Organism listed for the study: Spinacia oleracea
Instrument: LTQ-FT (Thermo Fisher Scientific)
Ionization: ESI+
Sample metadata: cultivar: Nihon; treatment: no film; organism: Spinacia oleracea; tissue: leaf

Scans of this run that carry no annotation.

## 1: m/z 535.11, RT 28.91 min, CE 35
MZ 359.13 h 1000

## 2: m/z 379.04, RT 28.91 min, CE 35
MZ 309.97 h 522
MZ 310.94 h 1000

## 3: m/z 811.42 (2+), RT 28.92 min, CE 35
MZ 666.02 h 213
MZ 679.71 h 354
MZ 680.48 h 414
MZ 722.64 h 175
MZ 727.75 h 65
MZ 736.55 h 1000
MZ 737.45 h 136
MZ 787.78 h 73
MZ 788.56 h 114
MZ 1065.34 h 80
MZ 1164.46 h 200
MZ 1165.48 h 139
MZ 1221.49 h 107
MZ 1222.42 h 69

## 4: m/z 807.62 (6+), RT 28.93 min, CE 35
MZ 685.30 h 159
MZ 741.86 h 242
MZ 759.80 h 595
MZ 760.73 h 104
MZ 790.73 h 74
MZ 840.62 h 372
MZ 842.74 h 73
MZ 847.00 h 210
MZ 900.04 h 136
MZ 903.47 h 166
MZ 918.98 h 372
MZ 956.70 h 102
MZ 1012.76 h 1000
MZ 1120.38 h 203

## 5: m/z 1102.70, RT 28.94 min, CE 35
MZ 339.19 h 80
MZ 340.29 h 57
MZ 485.18 h 143
MZ 486.22 h 186
MZ 487.30 h 68
MZ 607.28 h 115
MZ 608.19 h 117
MZ 647.28 h 194
MZ 648.26 h 244
MZ 665.20 h 687
MZ 666.34 h 1000
MZ 892.37 h 77
MZ 1044.41 h 216
MZ 1084.57 h 385

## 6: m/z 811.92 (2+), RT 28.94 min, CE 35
MZ 666.17 h 263
MZ 666.96 h 184
MZ 680.21 h 763
MZ 680.96 h 507
MZ 723.03 h 325
MZ 736.69 h 1000
MZ 737.46 h 801
MZ 788.62 h 308
MZ 794.05 h 140
MZ 1066.40 h 141
MZ 1165.44 h 231
MZ 1166.42 h 169
MZ 1222.44 h 165
MZ 1223.48 h 127

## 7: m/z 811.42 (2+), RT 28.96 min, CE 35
MZ 665.80 h 176
MZ 666.49 h 215
MZ 679.80 h 623
MZ 680.49 h 639
MZ 722.34 h 165
MZ 722.98 h 208
MZ 736.25 h 798
MZ 736.94 h 1000
MZ 788.00 h 247
MZ 1065.38 h 139
MZ 1164.41 h 352
MZ 1165.46 h 228
MZ 1221.48 h 182
MZ 1222.49 h 142

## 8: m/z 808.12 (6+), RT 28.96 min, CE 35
MZ 685.46 h 159
MZ 733.03 h 79
MZ 742.03 h 309
MZ 759.99 h 731
MZ 840.34 h 95
MZ 840.97 h 251
MZ 846.99 h 205
MZ 900.01 h 111
MZ 903.29 h 159
MZ 904.05 h 102
MZ 918.59 h 116
MZ 919.23 h 369
MZ 1012.98 h 1000
MZ 1120.84 h 159

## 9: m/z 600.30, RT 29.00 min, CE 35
MZ 350.18 h 38
MZ 368.28 h 44
MZ 384.13 h 12
MZ 453.21 h 1000
MZ 582.23 h 16

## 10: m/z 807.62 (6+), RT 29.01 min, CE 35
MZ 685.40 h 114
MZ 696.32 h 87
MZ 741.89 h 275
MZ 759.88 h 767
MZ 767.30 h 89
MZ 838.04 h 73
MZ 840.91 h 180
MZ 846.91 h 207
MZ 899.97 h 122
MZ 903.38 h 199
MZ 904.18 h 104
MZ 919.01 h 433
MZ 1012.88 h 1000
MZ 1120.71 h 230

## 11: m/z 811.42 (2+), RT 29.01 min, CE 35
MZ 666.08 h 214
MZ 680.05 h 680
MZ 680.99 h 186
MZ 722.60 h 198
MZ 736.57 h 1000
MZ 737.47 h 178
MZ 788.51 h 180
MZ 793.18 h 97
MZ 1065.36 h 82
MZ 1066.38 h 93
MZ 1164.40 h 189
MZ 1165.43 h 156
MZ 1221.46 h 109
MZ 1222.52 h 96

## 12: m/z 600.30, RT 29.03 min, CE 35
MZ 350.15 h 44
MZ 368.21 h 46
MZ 384.19 h 13
MZ 453.15 h 1000
MZ 525.25 h 10
MZ 582.16 h 13

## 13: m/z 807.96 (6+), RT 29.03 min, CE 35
MZ 685.21 h 136
MZ 732.89 h 126
MZ 741.90 h 339
MZ 759.88 h 860
MZ 767.11 h 89
MZ 840.67 h 407
MZ 846.71 h 233
MZ 847.42 h 109
MZ 900.12 h 195
MZ 903.45 h 310
MZ 919.02 h 613
MZ 1012.33 h 171
MZ 1012.93 h 1000
MZ 1120.46 h 235

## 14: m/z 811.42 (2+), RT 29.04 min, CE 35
MZ 666.08 h 339
MZ 680.09 h 1000
MZ 680.93 h 200
MZ 722.62 h 271
MZ 727.92 h 111
MZ 736.23 h 542
MZ 736.97 h 952
MZ 788.10 h 196
MZ 788.98 h 112
MZ 793.61 h 120
MZ 1164.43 h 257
MZ 1165.42 h 228
MZ 1221.50 h 127
MZ 1222.51 h 111

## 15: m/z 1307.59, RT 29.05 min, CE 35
MZ 1090.55 h 1000

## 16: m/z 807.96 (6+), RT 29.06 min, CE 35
MZ 685.40 h 160
MZ 741.97 h 220
MZ 759.89 h 717
MZ 767.35 h 103
MZ 840.72 h 263
MZ 847.06 h 254
MZ 868.80 h 76
MZ 900.13 h 106
MZ 903.51 h 193
MZ 904.29 h 68
MZ 918.93 h 288
MZ 919.67 h 98
MZ 1012.85 h 1000
MZ 1120.45 h 202

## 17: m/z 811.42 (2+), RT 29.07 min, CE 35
MZ 666.06 h 390
MZ 679.71 h 531
MZ 680.45 h 681
MZ 722.61 h 301
MZ 736.25 h 763
MZ 736.96 h 1000
MZ 787.77 h 130
MZ 788.43 h 207
MZ 793.22 h 122
MZ 1065.41 h 122
MZ 1164.43 h 327
MZ 1165.46 h 187
MZ 1221.49 h 151
MZ 1222.50 h 152

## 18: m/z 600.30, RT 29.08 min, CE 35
MZ 350.21 h 32
MZ 368.24 h 38
MZ 453.20 h 1000
MZ 582.40 h 21

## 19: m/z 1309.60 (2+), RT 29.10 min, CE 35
MZ 646.06 h 685
MZ 1527.95 h 1000

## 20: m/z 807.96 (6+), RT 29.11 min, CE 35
MZ 685.51 h 209
MZ 733.15 h 110
MZ 741.92 h 324
MZ 759.93 h 1000
MZ 840.80 h 425
MZ 846.95 h 211
MZ 869.00 h 102
MZ 900.03 h 172
MZ 903.49 h 288
MZ 919.02 h 331
MZ 919.76 h 161
MZ 1012.81 h 986
MZ 1013.60 h 198
MZ 1121.04 h 92

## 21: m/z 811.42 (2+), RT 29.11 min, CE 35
MZ 666.07 h 242
MZ 680.04 h 736
MZ 680.96 h 159
MZ 722.30 h 101
MZ 723.01 h 170
MZ 736.59 h 1000
MZ 737.46 h 189
MZ 787.97 h 160
MZ 1065.46 h 104
MZ 1066.43 h 73
MZ 1164.49 h 213
MZ 1165.40 h 134
MZ 1221.49 h 106
MZ 1222.53 h 85

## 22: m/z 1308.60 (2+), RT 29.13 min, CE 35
MZ 562.28 h 290
MZ 1179.85 h 1000

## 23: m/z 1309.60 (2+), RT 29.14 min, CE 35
MZ 839.28 h 557
MZ 1277.28 h 1000

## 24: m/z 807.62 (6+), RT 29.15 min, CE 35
MZ 685.51 h 167
MZ 741.79 h 159
MZ 742.51 h 109
MZ 759.85 h 597
MZ 767.38 h 116
MZ 840.67 h 366
MZ 847.02 h 210
MZ 868.99 h 77
MZ 899.98 h 122
MZ 903.60 h 224
MZ 918.98 h 315
MZ 919.73 h 94
MZ 1012.92 h 1000
MZ 1120.55 h 173

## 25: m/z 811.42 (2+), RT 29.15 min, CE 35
MZ 665.77 h 100
MZ 666.49 h 127
MZ 679.75 h 316
MZ 680.60 h 446
MZ 722.62 h 203
MZ 727.65 h 91
MZ 736.54 h 1000
MZ 737.45 h 160
MZ 788.06 h 185
MZ 1066.45 h 68
MZ 1164.39 h 175
MZ 1165.43 h 152
MZ 1221.51 h 104
MZ 1222.47 h 74

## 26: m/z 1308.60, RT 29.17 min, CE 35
MZ 1282.21 h 1000

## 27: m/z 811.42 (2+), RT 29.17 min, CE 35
MZ 666.13 h 259
MZ 680.05 h 690
MZ 680.97 h 129
MZ 722.63 h 182
MZ 736.59 h 1000
MZ 737.46 h 181
MZ 788.07 h 191
MZ 793.13 h 71
MZ 1065.35 h 80
MZ 1066.43 h 64
MZ 1164.44 h 223
MZ 1165.42 h 177
MZ 1221.46 h 102
MZ 1222.53 h 112

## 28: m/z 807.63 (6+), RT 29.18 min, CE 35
MZ 685.25 h 155
MZ 733.09 h 96
MZ 741.70 h 177
MZ 742.40 h 106
MZ 759.83 h 772
MZ 840.56 h 224
MZ 847.07 h 242
MZ 900.02 h 143
MZ 903.31 h 239
MZ 903.98 h 108
MZ 918.87 h 287
MZ 963.39 h 90
MZ 1012.68 h 1000
MZ 1120.40 h 193

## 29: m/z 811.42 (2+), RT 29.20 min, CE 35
MZ 666.04 h 371
MZ 679.73 h 509
MZ 680.42 h 681
MZ 722.60 h 236
MZ 728.08 h 103
MZ 736.27 h 736
MZ 736.99 h 1000
MZ 788.12 h 300
MZ 793.37 h 103
MZ 1065.44 h 149
MZ 1164.47 h 323
MZ 1165.47 h 223
MZ 1221.48 h 143
MZ 1222.47 h 118

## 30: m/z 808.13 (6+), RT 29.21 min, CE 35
MZ 685.41 h 204
MZ 696.51 h 93
MZ 733.15 h 108
MZ 741.88 h 384
MZ 760.01 h 1000
MZ 767.16 h 131
MZ 840.64 h 446
MZ 847.00 h 412
MZ 900.11 h 193
MZ 903.52 h 348
MZ 919.32 h 422
MZ 1012.71 h 927
MZ 1013.39 h 432
MZ 1120.51 h 325

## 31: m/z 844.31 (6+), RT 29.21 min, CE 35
MZ 685.40 h 166
MZ 741.86 h 381
MZ 790.98 h 140
MZ 814.38 h 802
MZ 877.59 h 176
MZ 895.28 h 709
MZ 903.52 h 215
MZ 910.94 h 148
MZ 923.43 h 120
MZ 951.62 h 152
MZ 972.63 h 157
MZ 991.69 h 507
MZ 1085.51 h 1000
MZ 1193.41 h 133

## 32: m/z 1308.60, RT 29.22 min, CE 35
MZ 800.26 h 143
MZ 877.99 h 656
MZ 1231.13 h 1000

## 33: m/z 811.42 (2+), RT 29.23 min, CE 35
MZ 665.78 h 127
MZ 666.48 h 158
MZ 680.09 h 777
MZ 680.98 h 135
MZ 722.62 h 209
MZ 736.55 h 1000
MZ 737.39 h 205
MZ 788.64 h 123
MZ 793.24 h 122
MZ 1065.40 h 102
MZ 1164.51 h 220
MZ 1165.54 h 190
MZ 1221.45 h 107
MZ 1222.49 h 109

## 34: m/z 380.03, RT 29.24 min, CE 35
MZ 310.01 h 61
MZ 311.00 h 223
MZ 311.97 h 1000

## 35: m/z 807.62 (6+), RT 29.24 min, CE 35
MZ 685.31 h 128
MZ 732.97 h 89
MZ 741.91 h 264
MZ 759.83 h 577
MZ 767.28 h 91
MZ 838.05 h 75
MZ 840.59 h 283
MZ 842.37 h 81
MZ 846.99 h 258
MZ 899.97 h 126
MZ 903.55 h 251
MZ 919.15 h 446
MZ 1012.75 h 1000
MZ 1120.38 h 169

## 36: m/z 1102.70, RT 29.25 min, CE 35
MZ 485.31 h 134
MZ 486.31 h 218
MZ 487.22 h 81
MZ 504.24 h 73
MZ 607.26 h 98
MZ 608.42 h 80
MZ 647.23 h 292
MZ 648.29 h 338
MZ 665.28 h 840
MZ 666.35 h 1000
MZ 892.38 h 91
MZ 893.46 h 104
MZ 1044.34 h 279
MZ 1084.49 h 357

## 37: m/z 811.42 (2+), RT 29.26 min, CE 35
MZ 665.83 h 143
MZ 666.57 h 143
MZ 680.02 h 676
MZ 680.87 h 182
MZ 722.33 h 85
MZ 722.99 h 165
MZ 736.55 h 1000
MZ 737.40 h 239
MZ 788.43 h 166
MZ 793.49 h 87
MZ 1065.36 h 86
MZ 1164.48 h 210
MZ 1165.45 h 133
MZ 1221.38 h 99

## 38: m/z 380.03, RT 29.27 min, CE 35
MZ 309.98 h 86
MZ 311.17 h 423
MZ 312.00 h 1000

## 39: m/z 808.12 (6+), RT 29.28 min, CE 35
MZ 685.40 h 292
MZ 741.77 h 236
MZ 742.59 h 223
MZ 759.92 h 1000
MZ 840.64 h 401
MZ 846.70 h 180
MZ 847.41 h 202
MZ 900.00 h 144
MZ 903.38 h 212
MZ 904.12 h 187
MZ 919.16 h 705
MZ 1012.78 h 961
MZ 1013.43 h 380
MZ 1120.59 h 273

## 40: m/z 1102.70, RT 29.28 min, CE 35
MZ 339.21 h 66
MZ 485.27 h 135
MZ 486.22 h 268
MZ 607.22 h 121
MZ 608.29 h 73
MZ 647.15 h 170
MZ 648.24 h 228
MZ 665.14 h 727
MZ 666.27 h 1000
MZ 892.23 h 96
MZ 893.18 h 115
MZ 971.40 h 66
MZ 1044.32 h 251
MZ 1084.61 h 431

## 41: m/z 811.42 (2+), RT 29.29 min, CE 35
MZ 665.73 h 99
MZ 666.42 h 151
MZ 680.06 h 713
MZ 680.98 h 134
MZ 722.96 h 133
MZ 736.58 h 1000
MZ 737.40 h 213
MZ 788.14 h 150
MZ 793.11 h 79
MZ 1065.32 h 72
MZ 1164.46 h 172
MZ 1165.47 h 169
MZ 1221.52 h 103
MZ 1222.52 h 90

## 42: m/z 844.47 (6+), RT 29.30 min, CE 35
MZ 685.39 h 289
MZ 741.93 h 521
MZ 814.51 h 1000
MZ 877.73 h 267
MZ 894.91 h 385
MZ 895.54 h 477
MZ 903.33 h 244
MZ 910.78 h 161
MZ 972.78 h 226
MZ 991.48 h 244
MZ 992.17 h 562
MZ 1085.08 h 165
MZ 1085.76 h 825
MZ 1193.47 h 172

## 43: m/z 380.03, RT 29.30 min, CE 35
MZ 310.07 h 101
MZ 311.14 h 435
MZ 312.00 h 1000

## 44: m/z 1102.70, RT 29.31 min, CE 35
MZ 485.21 h 174
MZ 486.13 h 171
MZ 487.31 h 104
MZ 504.26 h 92
MZ 607.21 h 104
MZ 608.37 h 186
MZ 647.21 h 238
MZ 648.40 h 365
MZ 665.23 h 744
MZ 666.25 h 1000
MZ 892.39 h 120
MZ 971.52 h 83
MZ 1044.44 h 286
MZ 1084.62 h 474

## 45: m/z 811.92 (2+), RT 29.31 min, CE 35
MZ 666.21 h 162
MZ 680.23 h 578
MZ 680.98 h 213
MZ 722.77 h 163
MZ 736.94 h 1000
MZ 737.95 h 83
MZ 788.30 h 98
MZ 788.97 h 98
MZ 793.58 h 78
MZ 1066.37 h 81
MZ 1164.44 h 81
MZ 1165.49 h 189
MZ 1166.52 h 77
MZ 1222.48 h 103

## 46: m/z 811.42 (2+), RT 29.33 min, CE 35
MZ 666.09 h 219
MZ 679.70 h 328
MZ 680.44 h 495
MZ 722.60 h 200
MZ 727.63 h 75
MZ 736.53 h 1000
MZ 737.33 h 176
MZ 787.80 h 82
MZ 788.42 h 142
MZ 1065.41 h 91
MZ 1164.48 h 215
MZ 1165.50 h 171
MZ 1221.47 h 86
MZ 1222.57 h 104

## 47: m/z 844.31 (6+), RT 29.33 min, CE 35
MZ 685.20 h 147
MZ 733.27 h 169
MZ 741.97 h 473
MZ 814.38 h 1000
MZ 877.51 h 207
MZ 895.00 h 764
MZ 895.60 h 423
MZ 903.47 h 345
MZ 910.54 h 161
MZ 923.58 h 219
MZ 972.57 h 209
MZ 991.69 h 737
MZ 1085.54 h 949
MZ 1193.08 h 205

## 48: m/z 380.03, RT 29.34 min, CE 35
MZ 310.16 h 155
MZ 311.20 h 487
MZ 311.99 h 1000

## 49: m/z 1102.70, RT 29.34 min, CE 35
MZ 339.25 h 97
MZ 485.24 h 126
MZ 486.21 h 197
MZ 607.24 h 112
MZ 608.20 h 137
MZ 647.18 h 261
MZ 648.32 h 261
MZ 665.23 h 871
MZ 666.28 h 1000
MZ 892.18 h 102
MZ 893.26 h 141
MZ 989.48 h 78
MZ 1044.47 h 328
MZ 1084.60 h 326

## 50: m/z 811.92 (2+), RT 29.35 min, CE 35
MZ 666.17 h 211
MZ 666.77 h 161
MZ 680.18 h 722
MZ 680.97 h 517
MZ 723.05 h 301
MZ 736.73 h 1000
MZ 737.49 h 867
MZ 788.66 h 289
MZ 793.64 h 134
MZ 1066.41 h 133
MZ 1164.56 h 144
MZ 1165.50 h 270
MZ 1166.46 h 195
MZ 1222.61 h 156

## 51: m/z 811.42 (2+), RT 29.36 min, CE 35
MZ 666.08 h 208
MZ 679.72 h 319
MZ 680.34 h 364
MZ 681.17 h 82
MZ 722.61 h 197
MZ 727.70 h 75
MZ 736.58 h 1000
MZ 737.46 h 179
MZ 787.77 h 88
MZ 1065.43 h 87
MZ 1164.45 h 170
MZ 1165.49 h 146
MZ 1221.44 h 108
MZ 1222.42 h 106

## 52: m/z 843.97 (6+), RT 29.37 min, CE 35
MZ 685.40 h 172
MZ 741.90 h 479
MZ 814.33 h 643
MZ 877.57 h 217
MZ 895.18 h 1000
MZ 903.60 h 201
MZ 910.67 h 136
MZ 923.40 h 195
MZ 951.63 h 158
MZ 972.79 h 164
MZ 991.71 h 416
MZ 1085.38 h 607
MZ 1086.13 h 443
MZ 1193.18 h 140

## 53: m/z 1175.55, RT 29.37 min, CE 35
MZ 404.27 h 351
MZ 897.23 h 117
MZ 962.39 h 238
MZ 973.74 h 140
MZ 999.50 h 302
MZ 1081.41 h 1000
MZ 1106.22 h 942
MZ 1139.56 h 116

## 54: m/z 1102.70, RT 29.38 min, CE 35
MZ 339.18 h 88
MZ 485.28 h 175
MZ 486.29 h 192
MZ 607.21 h 120
MZ 608.19 h 112
MZ 647.19 h 225
MZ 648.25 h 281
MZ 665.23 h 661
MZ 666.25 h 1000
MZ 892.38 h 114
MZ 971.25 h 83
MZ 989.50 h 75
MZ 1044.30 h 219
MZ 1084.56 h 374

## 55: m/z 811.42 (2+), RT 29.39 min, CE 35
MZ 666.04 h 220
MZ 680.10 h 684
MZ 680.87 h 86
MZ 722.61 h 181
MZ 736.52 h 1000
MZ 737.40 h 207
MZ 788.12 h 150
MZ 793.24 h 70
MZ 1065.34 h 103
MZ 1066.41 h 68
MZ 1164.41 h 191
MZ 1165.44 h 165
MZ 1221.51 h 123
MZ 1222.46 h 80

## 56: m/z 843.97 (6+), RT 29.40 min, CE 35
MZ 685.37 h 180
MZ 733.05 h 108
MZ 741.94 h 357
MZ 791.30 h 104
MZ 814.36 h 949
MZ 877.54 h 191
MZ 895.20 h 924
MZ 903.57 h 274
MZ 923.56 h 145
MZ 951.68 h 126
MZ 973.34 h 114
MZ 991.66 h 387
MZ 1085.56 h 1000
MZ 1193.04 h 146

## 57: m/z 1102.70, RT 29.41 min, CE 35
MZ 485.25 h 188
MZ 486.22 h 203
MZ 487.24 h 67
MZ 607.33 h 93
MZ 608.30 h 66
MZ 647.16 h 153
MZ 648.23 h 268
MZ 665.22 h 679
MZ 666.23 h 1000
MZ 892.34 h 122
MZ 893.56 h 57
MZ 989.47 h 61
MZ 1044.44 h 206
MZ 1084.53 h 415

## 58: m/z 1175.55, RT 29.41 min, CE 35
MZ 1081.29 h 1000
MZ 1097.14 h 122
MZ 1109.63 h 211
MZ 1139.32 h 94

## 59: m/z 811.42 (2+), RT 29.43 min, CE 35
MZ 666.06 h 237
MZ 679.72 h 301
MZ 680.46 h 487
MZ 722.63 h 177
MZ 736.56 h 1000
MZ 737.47 h 172
MZ 788.07 h 143
MZ 793.58 h 75
MZ 1065.40 h 84
MZ 1066.39 h 64
MZ 1164.45 h 199
MZ 1165.52 h 130
MZ 1221.47 h 97
MZ 1222.46 h 77

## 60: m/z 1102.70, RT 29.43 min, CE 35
MZ 339.18 h 77
MZ 485.23 h 155
MZ 486.31 h 191
MZ 487.32 h 71
MZ 607.31 h 106
MZ 608.25 h 93
MZ 647.19 h 184
MZ 648.31 h 266
MZ 665.17 h 603
MZ 666.21 h 1000
MZ 892.28 h 81
MZ 893.41 h 61
MZ 1044.42 h 286
MZ 1084.54 h 381

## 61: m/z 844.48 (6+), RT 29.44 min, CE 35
MZ 685.45 h 223
MZ 733.20 h 151
MZ 741.97 h 449
MZ 814.44 h 730
MZ 895.24 h 1000
MZ 903.61 h 282
MZ 910.79 h 198
MZ 923.45 h 174
MZ 951.70 h 151
MZ 972.94 h 203
MZ 991.79 h 378
MZ 1072.37 h 163
MZ 1085.58 h 930
MZ 1193.47 h 164

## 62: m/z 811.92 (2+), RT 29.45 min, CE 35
MZ 666.20 h 250
MZ 666.99 h 147
MZ 680.20 h 790
MZ 680.94 h 347
MZ 722.98 h 281
MZ 736.71 h 1000
MZ 737.44 h 590
MZ 788.46 h 238
MZ 793.60 h 96
MZ 1066.39 h 105
MZ 1164.41 h 110
MZ 1165.41 h 272
MZ 1166.43 h 141
MZ 1222.51 h 170

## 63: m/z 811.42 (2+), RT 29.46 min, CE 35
MZ 665.73 h 127
MZ 666.50 h 157
MZ 679.74 h 344
MZ 680.44 h 442
MZ 722.61 h 175
MZ 736.54 h 1000
MZ 737.42 h 139
MZ 788.10 h 180
MZ 793.12 h 81
MZ 1065.37 h 107
MZ 1164.46 h 190
MZ 1165.42 h 162
MZ 1221.45 h 102
MZ 1222.47 h 80

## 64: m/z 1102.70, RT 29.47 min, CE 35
MZ 339.20 h 96
MZ 485.24 h 153
MZ 486.31 h 193
MZ 515.27 h 55
MZ 607.25 h 120
MZ 608.28 h 114
MZ 647.20 h 174
MZ 648.36 h 269
MZ 665.18 h 700
MZ 666.21 h 1000
MZ 892.45 h 92
MZ 893.33 h 76
MZ 1044.39 h 249
MZ 1084.53 h 423

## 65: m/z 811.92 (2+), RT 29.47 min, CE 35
MZ 666.14 h 144
MZ 666.99 h 105
MZ 680.20 h 433
MZ 680.95 h 299
MZ 723.30 h 87
MZ 737.02 h 1000
MZ 737.90 h 107
MZ 788.21 h 85
MZ 788.97 h 113
MZ 1066.46 h 86
MZ 1165.41 h 162
MZ 1166.43 h 100
MZ 1222.49 h 82
MZ 1223.51 h 80

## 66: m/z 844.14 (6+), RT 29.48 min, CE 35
MZ 685.43 h 220
MZ 741.67 h 244
MZ 742.42 h 258
MZ 814.46 h 813
MZ 877.70 h 199
MZ 895.18 h 1000
MZ 903.11 h 140
MZ 923.86 h 144
MZ 951.67 h 142
MZ 991.54 h 393
MZ 992.21 h 196
MZ 1072.47 h 180
MZ 1085.33 h 1000
MZ 1086.02 h 259

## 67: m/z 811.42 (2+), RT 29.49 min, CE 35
MZ 666.07 h 228
MZ 679.78 h 242
MZ 680.44 h 449
MZ 722.66 h 161
MZ 736.58 h 1000
MZ 737.46 h 178
MZ 788.07 h 144
MZ 793.02 h 70
MZ 1065.39 h 84
MZ 1066.51 h 70
MZ 1164.42 h 190
MZ 1165.43 h 154
MZ 1221.48 h 87
MZ 1222.45 h 94

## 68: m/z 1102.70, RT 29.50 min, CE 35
MZ 339.21 h 98
MZ 485.29 h 222
MZ 486.22 h 249
MZ 607.33 h 80
MZ 608.29 h 91
MZ 632.93 h 91
MZ 647.25 h 237
MZ 648.35 h 274
MZ 665.21 h 779
MZ 666.30 h 1000
MZ 892.36 h 97
MZ 1044.40 h 336
MZ 1083.70 h 103
MZ 1084.54 h 355

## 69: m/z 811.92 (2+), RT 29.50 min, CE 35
MZ 666.38 h 182
MZ 667.00 h 98
MZ 680.17 h 657
MZ 680.96 h 435
MZ 723.00 h 245
MZ 736.72 h 1000
MZ 737.49 h 755
MZ 788.30 h 122
MZ 788.95 h 110
MZ 1066.42 h 100
MZ 1164.42 h 101
MZ 1165.45 h 301
MZ 1166.45 h 114
MZ 1221.92 h 101

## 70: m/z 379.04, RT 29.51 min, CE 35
MZ 309.97 h 1000
MZ 310.94 h 948

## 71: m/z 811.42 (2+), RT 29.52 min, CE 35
MZ 666.05 h 347
MZ 679.72 h 588
MZ 680.47 h 714
MZ 722.60 h 278
MZ 728.14 h 93
MZ 736.21 h 755
MZ 736.95 h 1000
MZ 788.04 h 247
MZ 793.55 h 120
MZ 1065.43 h 127
MZ 1164.40 h 344
MZ 1165.41 h 227
MZ 1221.46 h 172
MZ 1222.47 h 133

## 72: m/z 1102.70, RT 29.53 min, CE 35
MZ 485.32 h 173
MZ 486.23 h 153
MZ 487.17 h 67
MZ 607.23 h 87
MZ 608.26 h 121
MZ 647.25 h 201
MZ 648.29 h 235
MZ 665.22 h 672
MZ 666.29 h 1000
MZ 892.55 h 94
MZ 971.32 h 77
MZ 1044.20 h 254
MZ 1083.91 h 56
MZ 1084.61 h 315

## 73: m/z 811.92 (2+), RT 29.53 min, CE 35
MZ 666.54 h 272
MZ 680.22 h 625
MZ 680.94 h 335
MZ 722.78 h 178
MZ 723.57 h 90
MZ 736.72 h 1000
MZ 737.44 h 510
MZ 788.48 h 246
MZ 793.68 h 80
MZ 1066.34 h 96
MZ 1164.44 h 108
MZ 1165.46 h 252
MZ 1166.48 h 117
MZ 1222.47 h 137

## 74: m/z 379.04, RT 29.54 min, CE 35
MZ 309.93 h 1000
MZ 310.92 h 821

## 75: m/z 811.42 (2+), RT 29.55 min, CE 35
MZ 666.09 h 235
MZ 680.01 h 651
MZ 680.91 h 171
MZ 722.31 h 101
MZ 723.03 h 159
MZ 736.56 h 1000
MZ 737.41 h 198
MZ 788.12 h 192
MZ 792.98 h 69
MZ 1065.38 h 90
MZ 1164.51 h 189
MZ 1165.48 h 179
MZ 1221.45 h 75
MZ 1222.44 h 94

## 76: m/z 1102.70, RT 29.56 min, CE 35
MZ 339.14 h 81
MZ 485.26 h 157
MZ 486.26 h 161
MZ 504.20 h 72
MZ 607.22 h 82
MZ 608.26 h 93
MZ 647.25 h 183
MZ 648.33 h 221
MZ 665.21 h 800
MZ 666.27 h 1000
MZ 893.37 h 63
MZ 1044.42 h 205
MZ 1083.58 h 103
MZ 1084.60 h 335

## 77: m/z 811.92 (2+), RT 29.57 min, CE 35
MZ 665.81 h 93
MZ 666.56 h 298
MZ 680.16 h 656
MZ 680.89 h 610
MZ 722.96 h 333
MZ 728.06 h 120
MZ 736.69 h 1000
MZ 737.39 h 940
MZ 788.62 h 317
MZ 1066.37 h 116
MZ 1164.41 h 108
MZ 1165.47 h 283
MZ 1166.54 h 172
MZ 1222.56 h 170

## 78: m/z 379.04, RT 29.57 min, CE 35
MZ 310.01 h 907
MZ 310.96 h 1000

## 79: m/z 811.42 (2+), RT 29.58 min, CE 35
MZ 666.12 h 195
MZ 679.72 h 316
MZ 680.43 h 490
MZ 722.58 h 169
MZ 736.58 h 1000
MZ 737.32 h 223
MZ 788.45 h 155
MZ 794.02 h 69
MZ 1065.41 h 99
MZ 1066.39 h 79
MZ 1164.48 h 158
MZ 1165.42 h 171
MZ 1221.44 h 109
MZ 1222.52 h 98

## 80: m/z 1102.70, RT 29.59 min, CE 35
MZ 339.16 h 117
MZ 485.16 h 218
MZ 486.13 h 191
MZ 607.22 h 91
MZ 608.25 h 116
MZ 647.23 h 199
MZ 648.35 h 250
MZ 665.25 h 805
MZ 666.37 h 1000
MZ 892.60 h 68
MZ 971.37 h 55
MZ 1044.39 h 237
MZ 1083.81 h 116
MZ 1084.51 h 322

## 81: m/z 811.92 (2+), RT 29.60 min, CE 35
MZ 666.18 h 228
MZ 666.99 h 223
MZ 679.94 h 323
MZ 680.55 h 833
MZ 681.38 h 142
MZ 722.69 h 213
MZ 736.69 h 1000
MZ 737.41 h 852
MZ 788.51 h 245
MZ 793.68 h 125
MZ 1164.43 h 144
MZ 1165.44 h 325
MZ 1166.41 h 157
MZ 1222.56 h 189

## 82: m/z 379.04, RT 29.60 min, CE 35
MZ 309.98 h 625
MZ 310.97 h 1000

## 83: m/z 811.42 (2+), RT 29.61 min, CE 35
MZ 666.01 h 249
MZ 680.04 h 693
MZ 680.98 h 97
MZ 722.64 h 206
MZ 736.53 h 1000
MZ 737.34 h 160
MZ 787.84 h 113
MZ 788.59 h 106
MZ 793.04 h 68
MZ 1065.36 h 97
MZ 1164.49 h 189
MZ 1165.49 h 186
MZ 1221.43 h 119
MZ 1222.49 h 99

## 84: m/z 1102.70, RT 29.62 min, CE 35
MZ 339.18 h 124
MZ 485.25 h 219
MZ 486.21 h 210
MZ 607.26 h 98
MZ 608.29 h 96
MZ 647.13 h 268
MZ 648.26 h 261
MZ 665.23 h 881
MZ 666.32 h 1000
MZ 893.40 h 99
MZ 1043.50 h 101
MZ 1044.34 h 232
MZ 1083.78 h 130
MZ 1084.59 h 234

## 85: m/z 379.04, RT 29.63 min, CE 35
MZ 309.99 h 773
MZ 310.92 h 1000

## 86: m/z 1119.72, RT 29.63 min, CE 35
MZ 667.05 h 287
MZ 737.04 h 412
MZ 935.54 h 1000
MZ 1006.49 h 467
MZ 1008.61 h 194
MZ 1076.06 h 76

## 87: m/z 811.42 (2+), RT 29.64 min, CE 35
MZ 666.05 h 205
MZ 680.06 h 663
MZ 680.95 h 105
MZ 722.57 h 174
MZ 727.62 h 62
MZ 736.57 h 1000
MZ 737.44 h 149
MZ 788.07 h 139
MZ 792.96 h 57
MZ 1065.39 h 85
MZ 1164.42 h 195
MZ 1165.39 h 145
MZ 1221.45 h 106
MZ 1222.52 h 76

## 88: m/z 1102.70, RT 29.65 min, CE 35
MZ 485.32 h 257
MZ 486.19 h 226
MZ 487.18 h 89
MZ 607.22 h 113
MZ 647.23 h 291
MZ 648.32 h 376
MZ 665.25 h 976
MZ 666.28 h 1000
MZ 892.30 h 135
MZ 989.13 h 109
MZ 1043.42 h 100
MZ 1044.37 h 250
MZ 1084.08 h 296
MZ 1084.77 h 291

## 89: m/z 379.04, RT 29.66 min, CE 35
MZ 309.99 h 1000
MZ 310.98 h 617

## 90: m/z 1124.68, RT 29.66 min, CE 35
MZ 864.51 h 27
MZ 899.52 h 18
MZ 949.59 h 17
MZ 994.55 h 29
MZ 995.53 h 81
MZ 1038.59 h 61
MZ 1062.67 h 24
MZ 1065.68 h 336
MZ 1066.56 h 1000
MZ 1067.61 h 79
MZ 1096.56 h 36
MZ 1105.60 h 73
MZ 1106.57 h 278
MZ 1107.63 h 19

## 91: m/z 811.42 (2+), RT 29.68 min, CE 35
MZ 666.43 h 216
MZ 679.87 h 368
MZ 680.53 h 656
MZ 722.70 h 251
MZ 727.62 h 103
MZ 736.23 h 333
MZ 736.99 h 1000
MZ 788.16 h 171
MZ 793.55 h 125
MZ 1066.39 h 99
MZ 1164.43 h 193
MZ 1165.45 h 260
MZ 1221.44 h 95
MZ 1222.48 h 153
